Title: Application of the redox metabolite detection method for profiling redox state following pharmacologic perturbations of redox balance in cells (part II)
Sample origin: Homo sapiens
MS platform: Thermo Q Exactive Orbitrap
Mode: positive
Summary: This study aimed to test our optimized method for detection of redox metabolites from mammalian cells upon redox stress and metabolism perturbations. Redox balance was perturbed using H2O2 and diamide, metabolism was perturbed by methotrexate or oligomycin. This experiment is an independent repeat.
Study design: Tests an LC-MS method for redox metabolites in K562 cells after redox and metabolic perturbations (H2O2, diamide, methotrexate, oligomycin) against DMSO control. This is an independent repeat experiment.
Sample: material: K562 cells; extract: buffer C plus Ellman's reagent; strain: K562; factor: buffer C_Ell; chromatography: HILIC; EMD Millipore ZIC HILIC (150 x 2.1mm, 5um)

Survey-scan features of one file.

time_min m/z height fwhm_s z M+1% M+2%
9.64 242.077 1.0e6 15 - - -
9.68 184.073 1.9e9 17 1 5 1
9.68 367.139 3.5e8 13 1 11 2
9.68 550.205 1.2e7 11 1 16 4
9.68 339.107 6.2e6 15 1 9 -
9.68 185.070 6.2e6 15 - - -
9.68 125.000 5.4e6 11 - - -
9.68 98.984 1.7e6 26 - - -
9.68 733.270 1.5e6 11 - - -
9.72 148.060 1.3e8 13 1 6 1
9.72 184.066 1.2e7 19 - - -
9.72 84.044 5.7e6 15 - - -
9.72 102.055 5.3e6 11 - - -
9.72 184.006 3.2e6 13 - - -
9.72 184.057 2.0e6 13 - - -
9.72 156.042 1.6e6 15 - - -
9.72 86.096 1.4e6 13 - - -
9.75 184.083 1.0e7 9 - - -
9.75 158.045 1.4e6 13 - - -
9.79 176.055 3.1e6 15 - - -
9.79 184.102 1.5e6 9 - - -
9.82 184.083 6.8e6 9 - - -
9.82 176.103 2.9e6 17 - - -
9.82 159.076 2.7e6 15 - - -
9.86 710.116 1.0e6 15 1 30 -
9.89 688.134 1.2e7 13 1 27 11
9.89 262.050 5.0e6 49 - - -
9.89 162.076 1.2e6 13 - - -
9.93 505.069 1.5e8 13 1 20 8
9.93 134.045 8.4e6 13 1 5 -
9.93 306.075 4.6e6 13 1 13 5
9.93 527.051 2.2e6 13 1 24 -
9.93 88.039 1.4e6 13 - - -
9.93 116.034 1.1e6 13 - - -
9.97 173.021 1.2e6 11 - - -
10.00 428.036 5.1e6 15 1 12 6
10.04 132.077 4.7e6 9 - - -
10.04 114.066 1.1e6 6 - - -
10.07 716.104 4.0e6 11 1 23 13
10.07 489.114 1.1e6 15 - - -
10.11 212.043 1.1e8 11 1 4 1
10.11 395.108 1.0e7 13 1 11 2
10.11 132.077 1.0e7 11 1 3 -
10.11 634.114 4.0e6 11 1 15 -
10.11 114.066 3.5e6 6 1 4 -
10.11 445.060 1.1e6 13 1 7 -
10.11 213.040 1.1e6 11 - - -
10.15 423.078 2.1e7 11 1 8 3
10.15 276.118 1.7e6 15 1 8 -
10.18 608.088 9.4e6 15 1 22 6
10.18 204.086 4.2e6 15 1 8 -
10.18 245.113 2.6e6 15 1 10 -
10.18 819.124 1.6e6 13 1 26 -
10.18 138.055 1.4e6 15 1 7 -
10.18 114.091 1.2e6 28 - - -
10.22 104.107 3.3e7 22 1 0 -
10.22 105.110 1.9e6 22 1 5 -
10.22 258.110 1.5e6 9 - - -
10.25 131.118 1.2e6 22 - - -
10.33 122.071 3.1e6 19 1 7 -
10.33 266.115 1.9e6 24 - - -
10.40 399.144 1.3e6 17 1 18 -
10.40 231.097 1.2e6 15 1 9 -
10.43 265.111 1.6e7 26 - - -
10.43 156.077 8.7e6 22 1 7 1
10.43 241.031 5.5e6 13 1 6 -
10.43 130.050 2.4e6 28 - - -
10.43 144.048 1.2e6 24 - - -
10.51 74.096 3.2e6 163 1 6 -
10.54 124.087 1.0e6 22 - - -
10.61 204.087 1.2e6 15 1 9 -
10.65 416.860 9.8e5 11 - - -
10.69 136.062 1.1e6 13 - - -
10.72 223.074 1.4e7 13 1 7 5
10.72 335.073 2.7e6 13 1 9 -
10.80 136.062 6.2e6 6 - - -
10.80 198.097 4.5e6 13 1 7 -
10.80 279.047 3.6e6 11 1 7 2
10.83 203.052 9.6e6 11 1 6 1
10.83 171.113 1.7e6 191 1 14 -
10.83 243.026 1.6e6 15 1 8 -
10.83 383.115 1.3e6 11 - - -
10.83 725.925 1.3e6 17 1 25 20
10.83 360.140 1.2e6 13 1 16 -
10.87 508.003 5.3e7 17 1 12 3
10.87 212.095 2.3e7 48 1 7 4
10.87 348.070 2.9e6 15 1 9 2
10.87 428.036 2.4e6 17 1 12 -
10.87 710.035 1.3e6 13 1 31 16
10.87 627.948 1.2e6 17 1 27 15
10.90 529.970 5.0e6 15 1 24 15
10.90 570.998 1.6e6 17 1 27 19
10.90 397.165 1.0e6 28 1 14 -
10.97 337.171 1.1e6 19 1 12 -
11.08 405.009 8.4e6 15 1 10 3
11.08 584.088 3.7e6 15 1 17 5
11.08 422.035 3.0e6 15 1 11 3
11.12 291.129 4.7e6 13 1 10 -
11.12 589.044 1.1e6 13 1 17 -
11.19 175.144 1.9e6 17 1 9 -
11.30 427.095 1.2e7 15 1 14 7
11.30 350.155 7.2e6 15 1 13 2
11.30 225.016 1.1e6 15 - - -
11.30 127.039 1.0e6 15 1 9 -
11.34 305.097 9.5e6 13 1 10 2
11.34 375.114 3.3e6 13 1 13 3
11.34 148.060 2.5e6 15 1 6 -
11.34 327.079 1.9e6 13 1 12 -
11.34 283.018 1.3e6 13 1 8 -
11.34 449.077 1.1e6 13 1 14 10
11.37 242.641 4.1e6 15 2 22 -
11.41 203.150 7.8e6 20 1 8 -
11.41 277.103 2.0e6 13 1 12 -
11.45 746.098 9.8e5 15 1 26 -
11.52 339.264 1.1e6 107 1 20 -
11.81 613.158 5.6e6 13 1 25 9
11.81 307.083 1.3e6 15 2 26 -
11.81 635.141 1.0e6 13 1 20 9
11.99 484.975 8.5e6 20 1 11 3
11.99 502.002 5.4e6 17 1 10 3
11.99 263.087 2.2e6 17 1 10 -
11.99 506.945 1.6e6 15 1 23 16
12.06 249.071 1.3e6 13 1 8 -
12.06 506.958 1.1e6 22 1 9 -
12.17 322.992 3.9e6 17 1 7 -
12.17 341.003 1.9e6 20 1 8 -
12.17 210.061 1.0e6 13 1 6 -
12.21 362.985 1.3e6 17 1 6 -
12.25 189.160 5.0e6 20 1 9 -
12.32 483.992 3.1e6 20 1 10 4
12.32 215.016 1.8e6 15 1 6 -
12.54 116.071 5.7e6 20 1 6 -
12.54 133.097 4.4e6 20 1 6 -
12.54 115.087 1.8e6 20 1 5 2
12.68 118.086 2.6e6 218 - - -
12.79 243.965 1.2e6 20 - - -
12.83 161.128 4.0e6 13 1 8 5
13.01 523.998 2.3e6 24 1 12 -
13.01 405.009 1.3e6 15 1 10 -
13.33 147.113 1.5e6 7 - - -
13.44 137.071 2.1e7 18 - - -
13.48 130.086 8.4e6 9 - - -
13.52 138.074 1.7e6 33 1 3 -
13.55 169.095 1.4e6 22 - - -
13.59 147.113 2.7e7 15 1 7 1
13.59 130.086 1.3e7 13 1 7 -
13.59 358.200 2.6e6 20 1 13 6
13.59 155.127 1.1e6 20 - - -
13.59 714.726 9.9e5 37 - - -
13.62 246.181 2.0e6 20 1 11 -
13.66 322.076 5.9e6 13 1 12 2
13.66 344.058 2.1e6 15 1 13 3
14.02 158.092 2.3e6 11 - - -
14.10 175.111 2.2e6 17 - - -
14.13 130.097 1.9e6 15 - - -
14.13 175.109 1.1e6 24 - - -
14.17 175.119 3.3e8 24 1 7 -
14.17 349.230 1.4e7 22 1 12 1
14.17 371.212 4.5e6 24 1 12 -
14.17 158.092 2.8e6 17 - - -
14.17 523.342 2.0e6 17 1 29 -
14.17 116.071 1.5e6 22 - - -
14.21 386.206 5.3e6 33 1 15 4
14.21 176.116 4.6e6 24 1 6 -
14.21 185.127 2.1e6 24 - - -
14.31 197.101 2.6e6 37 - - -
14.39 175.128 1.3e6 17 - - -
14.60 74.096 2.8e6 273 - - -
14.71 276.195 3.0e6 532 - - -
14.71 189.135 1.7e6 20 1 7 -
15.01 118.086 2.6e6 57 - - -
15.66 118.086 2.0e6 33 - - -
16.17 118.086 2.3e6 28 - - -
18.47 118.086 2.4e6 109 - - -
18.80 234.077 1.6e6 45 1 7 -
18.87 128.948 1.4e6 13 - - -
18.87 212.033 1.0e6 34 - - -
18.91 208.938 5.1e6 26 - - -
18.94 128.953 2.3e8 26 1 1 1
18.94 234.917 8.5e7 26 1 2 -
18.94 274.910 7.0e7 21 1 3 2
18.94 340.881 4.3e7 21 1 4 2
18.94 380.874 2.8e7 21 1 3 2
18.94 168.946 2.5e7 26 1 1 1
18.94 446.846 2.3e7 21 1 5 3
18.94 486.838 1.3e7 21 1 6 -
18.94 552.810 1.2e7 21 1 7 3
18.94 318.899 1.1e7 26 1 4 -
18.94 424.864 1.0e7 21 1 5 3
18.94 402.882 9.1e6 21 1 4 3
18.94 296.917 5.2e6 26 - - -
18.94 636.792 4.9e6 19 1 9 4
18.94 592.802 4.7e6 19 1 8 17
18.94 252.928 3.6e6 26 - - -
18.94 464.882 3.2e6 21 1 7 -
18.94 676.810 3.2e6 19 1 9 -
18.94 314.902 3.1e6 21 1 4 -
18.94 720.774 2.7e6 19 1 12 4
18.94 358.892 2.7e6 21 - - -
18.94 548.865 1.9e6 21 - - -
